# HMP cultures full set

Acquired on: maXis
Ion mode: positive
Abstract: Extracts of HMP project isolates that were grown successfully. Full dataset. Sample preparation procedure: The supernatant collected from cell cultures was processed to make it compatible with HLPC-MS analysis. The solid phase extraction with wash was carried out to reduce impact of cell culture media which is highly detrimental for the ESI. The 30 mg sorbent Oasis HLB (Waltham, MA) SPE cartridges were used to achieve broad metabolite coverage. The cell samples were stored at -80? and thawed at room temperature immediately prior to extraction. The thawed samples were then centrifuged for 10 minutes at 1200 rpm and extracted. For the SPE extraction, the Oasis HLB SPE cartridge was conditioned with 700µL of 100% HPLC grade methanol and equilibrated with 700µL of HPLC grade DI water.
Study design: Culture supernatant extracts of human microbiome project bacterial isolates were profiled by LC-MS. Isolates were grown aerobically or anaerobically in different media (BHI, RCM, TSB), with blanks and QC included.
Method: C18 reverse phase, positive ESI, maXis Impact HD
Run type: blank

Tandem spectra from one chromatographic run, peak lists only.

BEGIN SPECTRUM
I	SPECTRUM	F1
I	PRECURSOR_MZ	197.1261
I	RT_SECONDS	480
81.0247 [7];
97.0919 [6];
98.0543 [12];
100.0709 [8];
101.0775 [10];
140.9901 [6];
153.0695 [10];
153.1312 [5];
154.0670 [15];
159.9440 [10];
173.9463 [12];
197.1272 [100]
END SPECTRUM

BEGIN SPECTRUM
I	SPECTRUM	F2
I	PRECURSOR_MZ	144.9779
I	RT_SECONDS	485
92.9259 [6];
98.0576 [10];
118.0810 [7];
121.9600 [100];
122.0146 [8];
123.9612 [5];
131.9545 [7];
133.9551 [7];
144.9774 [17]
END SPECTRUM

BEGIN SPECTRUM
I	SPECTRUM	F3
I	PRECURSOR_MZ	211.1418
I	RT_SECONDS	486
86.0896 [23];
98.0573 [10];
110.0540 [4];
114.0860 [4];
138.1194 [3];
139.1286 [3];
152.1488 [4];
153.0628 [6];
154.0676 [6];
183.1404 [4];
192.1797 [3];
211.1446 [100]
END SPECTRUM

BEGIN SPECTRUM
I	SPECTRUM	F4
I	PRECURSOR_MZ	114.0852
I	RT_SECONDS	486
92.9397 [8];
108.0059 [31];
109.0011 [11];
114.0848 [100]
END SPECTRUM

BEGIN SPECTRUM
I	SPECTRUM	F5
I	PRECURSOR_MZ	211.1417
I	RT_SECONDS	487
86.0890 [6];
99.0557 [6];
136.1246 [7];
138.1216 [13];
139.1232 [11];
140.1386 [5];
157.0967 [4];
167.1567 [4];
168.0757 [6];
182.1531 [6];
194.0865 [10];
211.1435 [100]
END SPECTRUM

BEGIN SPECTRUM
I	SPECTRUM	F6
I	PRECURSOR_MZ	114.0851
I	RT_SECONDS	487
74.9300 [5];
90.9390 [6];
103.0031 [8];
108.0063 [19];
110.9544 [7];
114.0855 [100]
END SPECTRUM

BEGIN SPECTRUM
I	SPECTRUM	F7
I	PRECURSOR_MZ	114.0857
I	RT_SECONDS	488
89.9951 [8];
99.0002 [4];
105.0038 [5];
108.0034 [3];
110.9528 [4];
114.0858 [100]
END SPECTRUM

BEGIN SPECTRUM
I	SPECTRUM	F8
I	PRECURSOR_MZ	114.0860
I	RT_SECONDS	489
90.9422 [8];
93.0261 [7];
96.0751 [6];
99.0008 [11];
99.0806 [13];
108.0036 [17];
108.9461 [3];
114.0854 [100]
END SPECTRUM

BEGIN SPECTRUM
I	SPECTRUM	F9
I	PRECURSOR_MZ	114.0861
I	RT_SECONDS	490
99.0015 [10];
99.1385 [10];
100.0137 [8];
102.9342 [9];
108.0051 [64];
109.0017 [11];
111.0104 [7];
114.0861 [100]
END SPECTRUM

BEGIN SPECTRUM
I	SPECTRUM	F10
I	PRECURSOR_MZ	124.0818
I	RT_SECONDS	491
123.0424 [4];
123.0866 [16];
123.9594 [9];
124.0312 [13];
124.0804 [100]
END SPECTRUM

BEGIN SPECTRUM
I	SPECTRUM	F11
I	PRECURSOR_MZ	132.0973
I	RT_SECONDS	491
86.0922 [33];
97.0033 [100];
98.0001 [31];
100.9991 [12];
106.0080 [99];
107.0059 [5];
107.9901 [9];
109.0151 [29];
113.9372 [7];
115.9612 [14];
116.9634 [6];
120.0198 [12];
130.0247 [11]
END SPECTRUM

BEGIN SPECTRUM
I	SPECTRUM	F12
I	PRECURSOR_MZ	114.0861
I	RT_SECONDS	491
74.9289 [9];
99.0007 [6];
108.0030 [12];
114.0856 [100]
END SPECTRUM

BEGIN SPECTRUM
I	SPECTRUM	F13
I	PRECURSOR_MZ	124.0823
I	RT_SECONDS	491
106.0217 [6];
115.9594 [3];
116.9701 [4];
124.0828 [100]
END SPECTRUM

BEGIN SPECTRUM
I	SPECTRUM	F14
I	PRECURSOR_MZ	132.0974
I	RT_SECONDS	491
86.0887 [90];
87.9973 [23];
97.0056 [43];
98.0017 [11];
99.0734 [12];
104.0255 [10];
106.0091 [100];
107.0106 [21];
109.0142 [18];
111.0142 [26];
113.0179 [10];
115.9597 [10];
116.9650 [27];
132.0962 [45]
END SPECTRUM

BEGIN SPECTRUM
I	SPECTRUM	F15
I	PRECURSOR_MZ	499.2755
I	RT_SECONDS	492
150.0107 [6];
154.9943 [8];
233.9057 [7];
244.8407 [6];
270.8970 [10];
284.8145 [11];
302.8216 [7];
308.8456 [6];
314.9992 [8];
358.1994 [7];
371.3033 [8];
416.6638 [15];
496.3194 [7];
499.2762 [100]
END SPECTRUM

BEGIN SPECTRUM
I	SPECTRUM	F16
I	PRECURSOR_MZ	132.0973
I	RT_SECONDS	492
86.0898 [28];
88.9949 [8];
97.0042 [89];
98.0016 [8];
98.0298 [8];
106.0074 [100];
107.0065 [28];
109.0126 [29];
111.0138 [10];
115.9562 [13];
121.9598 [13];
123.9581 [9];
126.9596 [10];
132.0969 [10]
END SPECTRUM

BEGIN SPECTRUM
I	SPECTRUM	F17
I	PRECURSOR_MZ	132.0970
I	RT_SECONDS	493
86.0893 [95];
88.0030 [12];
92.9409 [15];
97.0046 [100];
98.0022 [27];
106.0109 [63];
107.0042 [5];
109.0140 [38];
115.9593 [36];
116.9660 [8];
117.9556 [16];
120.0189 [23];
121.9615 [8];
132.0980 [35]
END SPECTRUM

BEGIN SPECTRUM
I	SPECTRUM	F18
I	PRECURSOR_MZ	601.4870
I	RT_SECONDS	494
178.9990 [10];
197.0102 [29];
198.9892 [22];
213.0056 [33];
214.9812 [13];
216.9998 [15];
228.9977 [32];
231.0172 [10];
232.0177 [9];
232.9904 [10];
247.0129 [32];
267.0968 [8];
435.2821 [11];
601.4944 [100]
END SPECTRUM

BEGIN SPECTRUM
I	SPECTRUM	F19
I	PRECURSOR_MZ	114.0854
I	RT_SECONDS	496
74.9259 [5];
90.9971 [6];
91.9604 [3];
102.0017 [4];
103.0013 [11];
108.0036 [20];
108.9994 [5];
114.0854 [100]
END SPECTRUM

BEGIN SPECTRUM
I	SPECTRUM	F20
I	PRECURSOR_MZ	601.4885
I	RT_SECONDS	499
197.0074 [64];
198.9957 [20];
199.9965 [11];
213.0034 [23];
214.9814 [37];
216.9879 [14];
229.0047 [36];
230.0022 [11];
231.0129 [13];
232.9957 [22];
247.0105 [28];
248.0114 [11];
249.0082 [11];
601.4831 [100]
END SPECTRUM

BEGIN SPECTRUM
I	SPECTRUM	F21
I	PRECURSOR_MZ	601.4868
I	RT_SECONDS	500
194.9939 [15];
196.9732 [8];
197.0108 [10];
198.0093 [8];
198.9850 [13];
213.0033 [28];
214.0047 [7];
214.9889 [14];
228.9978 [13];
231.0040 [7];
232.9911 [17];
247.0097 [12];
248.0059 [6];
601.4865 [100]
END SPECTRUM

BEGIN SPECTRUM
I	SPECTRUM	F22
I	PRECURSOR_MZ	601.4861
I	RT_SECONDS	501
169.0387 [12];
193.0173 [10];
194.9940 [12];
196.9751 [20];
197.0069 [17];
198.0079 [14];
198.9894 [12];
213.0044 [41];
214.9922 [15];
228.9999 [21];
230.9740 [13];
233.0000 [25];
281.0994 [11];
601.4858 [100]
END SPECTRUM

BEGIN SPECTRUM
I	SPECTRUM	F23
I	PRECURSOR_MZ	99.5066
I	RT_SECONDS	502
74.9274 [6];
80.9136 [10];
87.9973 [11];
88.9931 [14];
97.0028 [100];
97.0235 [16];
98.0021 [59]
END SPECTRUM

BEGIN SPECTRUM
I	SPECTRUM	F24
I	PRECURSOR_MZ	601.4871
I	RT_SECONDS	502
180.9809 [9];
196.9768 [9];
197.0092 [24];
198.9891 [12];
210.9911 [13];
213.0034 [25];
214.9808 [16];
215.0054 [11];
216.9986 [9];
229.0044 [25];
231.0183 [10];
232.9969 [21];
247.0099 [17];
601.4869 [100]
END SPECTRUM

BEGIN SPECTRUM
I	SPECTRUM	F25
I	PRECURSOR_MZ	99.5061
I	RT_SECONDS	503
92.9405 [10];
96.0073 [14];
97.0035 [100];
97.1111 [10];
98.0012 [31]
END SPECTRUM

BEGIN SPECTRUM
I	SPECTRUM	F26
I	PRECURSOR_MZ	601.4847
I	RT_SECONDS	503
171.0100 [10];
196.9713 [11];
197.0104 [52];
198.9887 [46];
210.9831 [13];
213.0016 [45];
214.9863 [26];
228.9982 [52];
231.0131 [12];
232.9982 [13];
247.0103 [13];
267.0948 [16];
281.1016 [16];
601.4870 [100]
END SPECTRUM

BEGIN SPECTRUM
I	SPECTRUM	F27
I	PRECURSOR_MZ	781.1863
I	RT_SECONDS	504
223.0616 [6];
225.0421 [5];
285.0092 [5];
297.0816 [4];
299.0623 [7];
300.0602 [5];
355.0695 [5];
357.0674 [4];
371.1008 [11];
372.1003 [10];
373.0979 [10];
445.1213 [4];
447.1175 [4];
781.1882 [100]
END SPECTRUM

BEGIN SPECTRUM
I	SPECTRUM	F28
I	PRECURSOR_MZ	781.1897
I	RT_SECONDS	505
223.0639 [5];
225.0443 [4];
285.0103 [4];
297.0794 [3];
299.0624 [8];
355.0715 [5];
356.0767 [4];
357.0689 [5];
371.1030 [10];
372.1029 [6];
373.1001 [9];
429.0881 [4];
447.1184 [6];
781.1897 [100]
END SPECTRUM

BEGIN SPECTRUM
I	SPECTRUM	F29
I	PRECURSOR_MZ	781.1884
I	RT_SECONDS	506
223.0631 [4];
225.0405 [4];
227.0396 [4];
299.0609 [8];
300.0621 [5];
301.0568 [4];
302.0573 [4];
355.0698 [6];
371.1008 [8];
372.1022 [6];
373.0986 [7];
429.0885 [4];
431.0864 [4];
781.1885 [100]
END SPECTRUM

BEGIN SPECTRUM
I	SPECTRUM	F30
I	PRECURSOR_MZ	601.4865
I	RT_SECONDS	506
182.9946 [9];
194.9898 [9];
196.9744 [12];
197.0075 [27];
198.9881 [30];
213.0051 [26];
214.0088 [17];
217.0012 [12];
229.0000 [49];
232.9889 [9];
234.0004 [11];
247.0116 [24];
248.0087 [10];
601.4924 [100]
END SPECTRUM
